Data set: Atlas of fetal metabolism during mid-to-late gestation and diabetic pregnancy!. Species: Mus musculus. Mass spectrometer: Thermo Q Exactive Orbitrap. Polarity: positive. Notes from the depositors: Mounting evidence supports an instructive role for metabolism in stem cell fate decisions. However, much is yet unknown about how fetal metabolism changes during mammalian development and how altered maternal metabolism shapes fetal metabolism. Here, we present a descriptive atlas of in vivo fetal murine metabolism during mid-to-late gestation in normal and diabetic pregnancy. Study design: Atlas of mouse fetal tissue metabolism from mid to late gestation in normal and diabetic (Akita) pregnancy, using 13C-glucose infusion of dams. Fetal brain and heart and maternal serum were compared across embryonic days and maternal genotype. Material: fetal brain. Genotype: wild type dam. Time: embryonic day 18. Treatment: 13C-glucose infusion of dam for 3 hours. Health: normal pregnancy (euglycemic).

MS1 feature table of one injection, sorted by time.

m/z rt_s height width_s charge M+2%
125.037 1361 1.1e4 183 - -
356.004 1361 9.5e3 152 - -
223.985 1361 6.3e3 114 - -
128.953 1364 9.8e4 179 - -
166.974 1364 1.5e4 182 - -
212.086 1367 6.8e4 158 - -
256.057 1367 4.6e4 182 - -
212.080 1367 3.0e4 144 - -
212.032 1367 2.0e4 182 - -
438.376 1367 1.8e4 20 - -
122.081 1367 1.4e4 216 - -
126.052 1367 1.3e4 162 - -
287.220 1367 1.2e4 30 - -
399.248 1367 1.2e4 13 - -
296.050 1367 1.2e4 176 - -
202.067 1367 9.9e3 162 - -
115.075 1367 9.2e3 365 - -
340.039 1367 7.9e3 30 - -
432.235 1370 1.0e5 26 1 -
212.060 1370 7.6e4 99 - -
415.209 1370 6.6e4 23 1 -
304.246 1370 5.3e4 26 - -
332.277 1370 4.0e4 23 - -
295.236 1370 3.9e4 20 - -
351.935 1370 3.8e4 165 - -
315.251 1370 3.5e4 23 - -
346.980 1370 3.1e4 168 - -
318.298 1370 3.0e4 20 - -
288.251 1370 2.8e4 20 - -
374.901 1370 2.7e4 172 - -
353.264 1370 2.6e4 16 - -
330.215 1370 2.3e4 23 - -
353.205 1370 2.2e4 26 - -
418.891 1370 2.1e4 175 - -
216.195 1370 1.9e4 26 - -
378.898 1370 1.9e4 165 - -
249.184 1370 1.8e4 23 - -
350.324 1370 1.8e4 20 - -
394.350 1370 1.7e4 23 - -
316.283 1370 1.7e4 20 - -
328.200 1370 1.6e4 20 - -
212.069 1370 1.4e4 67 - -
293.220 1370 1.4e4 20 - -
173.128 1370 1.3e4 237 - -
482.402 1370 1.3e4 16 - -
408.366 1370 1.3e4 13 - -
212.117 1370 1.3e4 61 - -
268.189 1370 1.2e4 13 - -
246.195 1370 1.1e4 20 - -
380.334 1370 1.1e4 16 - -
240.195 1370 1.1e4 20 - -
146.117 1370 1.1e4 40 - -
407.223 1370 1.1e4 20 - -
299.304 1370 9.6e3 51 - -
264.252 1370 8.8e3 13 - -
290.267 1374 1.5e5 23 1 -
447.912 1374 9.6e4 20 - -
449.909 1374 8.4e4 20 - -
278.210 1374 8.2e4 23 1 -
430.885 1374 7.7e4 20 - -
214.098 1374 7.6e4 213 1 -
212.083 1374 7.4e4 200 - -
432.883 1374 6.7e4 16 - -
212.104 1374 5.8e4 230 - -
212.102 1374 5.3e4 37 - -
445.915 1374 5.2e4 20 - -
272.257 1374 4.9e4 23 - -
200.163 1374 4.8e4 27 - -
428.889 1374 4.3e4 16 - -
330.168 1374 4.3e4 27 1 -
258.241 1374 3.4e4 23 - -
244.226 1374 3.1e4 23 - -
451.906 1374 3.1e4 16 - -
231.115 1374 3.0e4 26 - -
300.288 1374 2.9e4 20 - -
375.935 1374 2.5e4 26 - -
434.879 1374 2.5e4 16 - -
211.168 1374 2.5e4 27 - -
222.148 1374 2.3e4 23 - -
381.295 1374 2.2e4 20 - -
261.158 1374 2.1e4 33 - -
310.199 1374 1.8e4 30 - -
166.085 1374 1.7e4 33 - -
219.098 1374 1.7e4 20 - -
262.236 1374 1.7e4 20 - -
162.112 1374 1.7e4 30 - -
177.126 1374 1.7e4 20 - -
212.110 1374 1.6e4 220 - -
452.879 1374 1.6e4 23 - -
286.273 1374 1.5e4 16 - -
299.256 1374 1.5e4 23 - -
232.189 1374 1.4e4 27 - -
373.943 1374 1.4e4 30 - -
376.340 1374 1.3e4 16 - -
283.261 1374 1.3e4 20 - -
313.981 1374 1.2e4 40 - -
230.210 1374 1.2e4 23 - -
318.937 1374 1.1e4 33 - -
212.050 1374 1.1e4 47 - -
294.205 1374 1.0e4 16 - -
221.016 1374 1.0e4 186 - -
179.106 1374 9.5e3 40 - -
225.183 1374 9.5e3 13 - -
175.118 1374 8.6e3 40 - -
526.428 1374 8.6e3 13 - -
421.171 1374 8.3e3 23 - -
224.127 1374 6.9e3 244 - -
149.023 1377 1.6e5 23 1 -
238.179 1377 1.1e5 23 1 -
383.215 1377 9.8e4 26 1 -
117.070 1377 9.1e4 23 - -
158.153 1377 7.6e4 27 - -
212.129 1377 6.5e4 30 - -
405.197 1377 5.0e4 26 - -
200.200 1377 4.5e4 20 - -
215.093 1377 4.0e4 210 - -
186.184 1377 3.9e4 23 - -
214.179 1377 3.5e4 27 - -
258.205 1377 3.0e4 23 - -
370.231 1377 2.7e4 26 - -
224.200 1377 2.6e4 20 - -
212.107 1377 2.5e4 129 - -
256.225 1377 2.5e4 23 - -
423.246 1377 2.4e4 26 - -
680.476 1377 2.2e4 23 1 -
225.195 1377 2.1e4 23 - -
355.366 1377 2.0e4 16 - -
198.184 1377 2.0e4 20 - -
313.188 1377 1.9e4 23 - -
267.205 1377 1.9e4 16 - -
251.174 1377 1.8e4 16 - -
241.084 1377 1.8e4 23 - -
193.158 1377 1.7e4 27 - -
545.996 1377 1.6e4 26 - -
255.230 1377 1.6e4 23 - -
174.148 1377 1.5e4 30 - -
336.324 1377 1.5e4 16 - -
161.095 1377 1.4e4 20 - -
270.278 1377 1.4e4 20 - -
370.980 1377 1.4e4 36 - -
336.178 1377 1.4e4 27 - -
243.136 1377 1.4e4 26 - -
91.054 1377 1.3e4 37 - -
156.138 1377 1.3e4 33 - -
284.195 1377 1.3e4 30 - -
201.158 1377 1.3e4 30 - -
242.210 1377 1.2e4 23 - -
119.085 1377 1.2e4 27 - -
388.209 1377 1.2e4 20 - -
257.221 1377 1.2e4 20 - -
253.189 1377 1.2e4 16 - -
223.168 1377 1.1e4 16 - -
241.215 1377 1.1e4 27 - -
366.209 1377 9.6e3 20 - -
541.040 1377 8.9e3 27 - -
175.147 1377 8.6e3 13 - -
338.339 1380 1.8e5 20 1 -
249.195 1380 1.2e5 23 1 -
256.262 1380 9.7e4 20 1 -
250.179 1380 9.1e4 23 1 -
236.072 1380 7.7e4 27 - -
228.231 1380 6.6e4 20 1 -
181.132 1380 4.4e4 20 - -
406.220 1380 4.2e4 26 - -
172.169 1380 4.0e4 23 - -
210.184 1380 4.0e4 23 - -
220.168 1380 3.5e4 16 - -
212.012 1380 2.9e4 23 - -
180.101 1380 2.6e4 26 - -
297.158 1380 2.2e4 27 - -
214.215 1380 2.1e4 16 - -
242.246 1380 2.1e4 16 - -
284.293 1380 2.0e4 23 - -
219.046 1380 1.9e4 23 - -
226.179 1380 1.8e4 27 - -
144.138 1380 1.7e4 44 - -
165.101 1380 1.7e4 27 - -
335.156 1380 1.7e4 30 - -
400.885 1380 1.5e4 48 - -
223.179 1380 1.5e4 13 - -
163.074 1380 1.5e4 30 - -
226.121 1380 1.4e4 17 - -
201.184 1380 1.3e4 20 - -
208.168 1380 1.2e4 13 - -
222.184 1380 1.0e4 13 - -
170.153 1380 1.0e4 23 - -
310.308 1380 9.9e3 16 - -
168.137 1380 9.0e3 180 - -
178.122 1380 8.7e3 17 - -
188.164 1380 8.1e3 44 - -
169.133 1383 7.3e4 30 - -
188.957 1383 4.0e4 23 - -
190.956 1383 3.9e4 23 - -
151.086 1383 3.5e4 23 - -
236.200 1383 2.2e4 20 - -
230.116 1383 1.7e4 26 - -
250.986 1383 1.7e4 13 - -
194.153 1383 1.6e4 40 - -
162.090 1383 1.6e4 20 - -
433.354 1383 1.6e4 20 - -
154.122 1383 1.4e4 26 - -
396.913 1383 1.2e4 112 - -
247.179 1383 1.1e4 13 - -
179.117 1383 9.3e3 31 - -
164.106 1383 9.1e3 20 - -
220.132 1387 1.0e5 20 1 -
202.122 1387 9.1e4 20 1 -
195.185 1387 1.8e4 17 - -
181.169 1387 1.8e4 17 - -
313.319 1387 8.5e3 21 - -
158.096 1390 3.4e4 21 - -
147.076 1390 2.5e4 110 - -
132.076 1390 2.4e4 110 - -
226.158 1390 1.9e4 17 - -
308.089 1390 1.4e4 109 - -
139.122 1390 8.5e3 14 - -
218.210 1394 7.0e4 24 1 -
122.060 1394 5.4e4 27 - -
144.080 1394 2.3e4 17 - -
195.112 1394 1.3e4 24 - -
391.958 1394 1.3e4 180 - -
219.148 1394 8.2e3 60 - -
285.288 1394 6.8e3 17 - -
147.054 1394 6.6e3 17 - -
184.169 1397 2.0e4 37 - -
198.054 1397 9.6e3 21 - -
130.065 1397 5.7e3 17 - -
212.175 1401 1.7e4 64 - -
138.065 1401 1.6e4 58 - -
515.984 1401 4.3e3 57 - -
164.970 1404 8.5e3 129 - -
171.119 1404 6.3e3 24 - -
134.044 1404 4.6e3 75 - -
212.177 1408 2.9e4 21 - -
136.111 1408 1.1e4 38 - -
171.171 1408 7.7e3 39 - -
224.907 1408 4.0e3 25 - -
112.050 1408 3.6e3 22 - -
212.010 1411 1.5e4 39 - -
298.345 1411 6.8e3 36 - -
151.032 1411 5.7e3 25 - -
188.947 1411 4.9e3 68 - -
209.012 1411 4.9e3 79 - -
210.929 1411 4.3e3 46 - -
139.987 1411 3.6e3 47 - -
169.001 1415 1.1e4 129 - -
171.119 1415 6.1e3 47 - -
178.985 1419 4.5e4 131 - -
200.967 1419 2.1e4 174 - -
214.982 1419 1.6e4 181 - -
186.951 1419 1.4e4 135 - -
270.314 1419 9.0e3 54 - -
202.962 1419 7.4e3 164 - -
129.065 1419 4.0e3 36 - -
216.941 1419 3.7e3 54 - -
180.981 1422 1.7e4 135 - -
181.996 1422 8.5e3 135 - -
196.994 1422 5.0e3 82 - -
170.996 1422 5.0e3 75 - -
170.080 1422 3.3e3 33 - -
196.012 1426 1.3e4 139 - -
126.021 1426 4.2e3 39 - -
242.283 1429 2.5e4 54 1 -
210.027 1429 1.2e4 139 - -
371.027 1429 7.2e3 209 - -
298.272 1429 4.2e3 43 - -
181.013 1429 4.0e3 50 - -
213.194 1429 3.8e3 29 - -
285.179 1429 3.7e3 40 - -
193.001 1433 8.9e4 132 1 40
214.252 1433 2.0e4 64 - -
207.016 1433 1.3e4 125 - -
198.007 1433 5.7e3 93 - -
212.023 1433 5.6e3 114 - -
330.215 1433 4.0e3 25 - -
322.034 1433 3.5e3 43 - -
171.106 1437 4.9e3 36 - -
366.071 1437 4.6e3 54 - -
241.178 1437 4.4e3 79 - -
170.153 1437 3.3e3 29 - -
269.209 1444 4.0e3 25 - -
216.978 1447 5.9e3 100 - -
217.081 1447 5.4e3 257 - -
347.194 1447 3.6e3 40 - -
302.137 1447 3.4e3 36 - -
244.262 1451 4.8e3 39 - -
319.164 1451 3.6e3 18 - -
199.096 1451 3.5e3 54 - -
208.107 1458 3.9e3 36 - -
164.106 1458 3.8e3 36 - -
140.070 1465 4.2e3 57 - -
251.199 1465 3.6e3 22 - -
177.147 1465 3.6e3 21 - -
212.070 1469 7.3e3 72 - -
229.125 1469 4.4e3 79 - -
89.071 1469 4.0e3 54 - -
212.104 1472 1.9e4 65 - -
300.926 1472 4.5e3 97 - -
198.148 1472 4.3e3 97 - -
133.101 1472 3.7e3 21 - -
230.129 1476 6.1e3 39 - -
295.971 1476 5.7e3 122 - -
245.209 1476 4.4e3 147 - -
298.272 1480 4.2e3 43 - -
285.179 1480 4.1e3 22 - -
468.386 1480 3.7e3 47 - -
194.153 1483 1.4e4 50 - -
324.142 1483 4.8e3 167 - -
309.179 1483 4.6e3 133 - -
171.119 1487 6.9e3 36 - -
323.168 1487 4.2e3 58 - -
306.298 1487 4.0e3 68 - -
190.143 1490 3.8e3 94 - -
452.392 1490 3.8e3 32 - -
258.277 1494 6.0e3 53 - -
122.096 1497 4.3e3 39 - -
171.104 1501 7.0e3 82 - -
218.109 1501 5.0e3 191 - -
269.209 1501 3.8e3 29 - -
212.073 1505 1.3e4 21 - -
212.118 1505 1.1e4 18 - -
409.242 1505 6.8e3 213 - -
239.127 1505 5.5e3 192 - -
161.116 1505 4.5e3 93 - -
202.122 1505 3.9e3 29 - -
343.203 1505 3.8e3 54 - -
171.106 1508 7.0e3 54 - -
242.137 1508 3.9e3 29 - -
388.340 1508 3.9e3 43 - -
91.054 1512 6.1e3 61 - -
268.152 1512 4.6e3 115 - -
361.173 1512 4.6e3 43 - -
138.091 1512 4.6e3 111 - -
199.132 1512 4.2e3 157 - -
129.065 1512 4.0e3 32 - -
209.059 1519 5.1e3 148 - -
240.134 1519 4.8e3 57 - -
206.088 1519 3.9e3 57 - -
230.246 1523 6.0e4 46 1 -
327.076 1523 5.6e3 57 - -
212.174 1526 2.1e4 53 - -
171.171 1526 7.7e3 91 - -
171.120 1526 7.3e3 47 - -
219.194 1526 5.3e3 125 - -
143.069 1526 4.5e3 32 - -
254.148 1526 4.3e3 138 - -
344.032 1526 4.0e3 29 - -
460.031 1526 3.8e3 54 - -
140.070 1530 4.6e3 181 - -
347.194 1530 4.2e3 39 - -
237.184 1530 4.0e3 53 - -
304.298 1533 1.7e4 49 - -
170.080 1533 3.7e3 21 - -
155.081 1533 3.6e3 21 - -
408.366 1537 5.4e3 222 - -
195.137 1537 4.1e3 121 - -
212.090 1540 5.2e4 64 - -
212.176 1540 2.1e4 66 - -
171.104 1540 6.8e3 94 - -
341.216 1540 6.2e3 165 - -
122.096 1540 4.8e3 129 - -
410.182 1540 4.6e3 116 - -
122.081 1540 4.5e3 53 - -
212.013 1544 1.8e4 39 - -
241.143 1544 4.7e3 212 - -
319.164 1544 4.6e3 109 - -
198.148 1544 4.4e3 46 - -
138.091 1544 4.2e3 128 - -
259.189 1544 3.9e3 39 - -
212.104 1547 2.5e4 56 - -
171.119 1547 8.5e3 35 - -
212.074 1547 7.3e3 39 - -
223.168 1547 4.9e3 178 - -
294.131 1547 4.4e3 68 - -
174.148 1547 4.2e3 136 - -
148.096 1547 4.2e3 32 - -
137.024 1547 3.9e3 42 - -
202.215 1554 2.5e4 45 - -
228.267 1558 8.2e3 80 - -
212.114 1558 8.1e3 45 - -
171.105 1561 8.0e3 114 - -
208.161 1561 4.6e3 150 - -
280.152 1561 4.3e3 31 - -
190.143 1561 3.9e3 38 - -
134.071 1561 3.8e3 24 - -
212.108 1565 1.0e4 35 - -
171.120 1565 8.0e3 59 - -
225.183 1565 5.5e3 160 - -
173.127 1565 4.3e3 124 - -
212.104 1568 2.6e4 56 - -
212.121 1568 7.1e3 45 - -
212.067 1568 6.1e3 31 - -
230.129 1568 5.0e3 35 - -
201.147 1568 4.6e3 52 - -
142.097 1568 4.5e3 59 - -
194.128 1568 4.0e3 42 - -
159.064 1568 3.7e3 28 - -
215.138 1572 4.1e3 70 - -
195.112 1572 3.9e3 21 - -
490.977 1575 5.1e3 35 - -
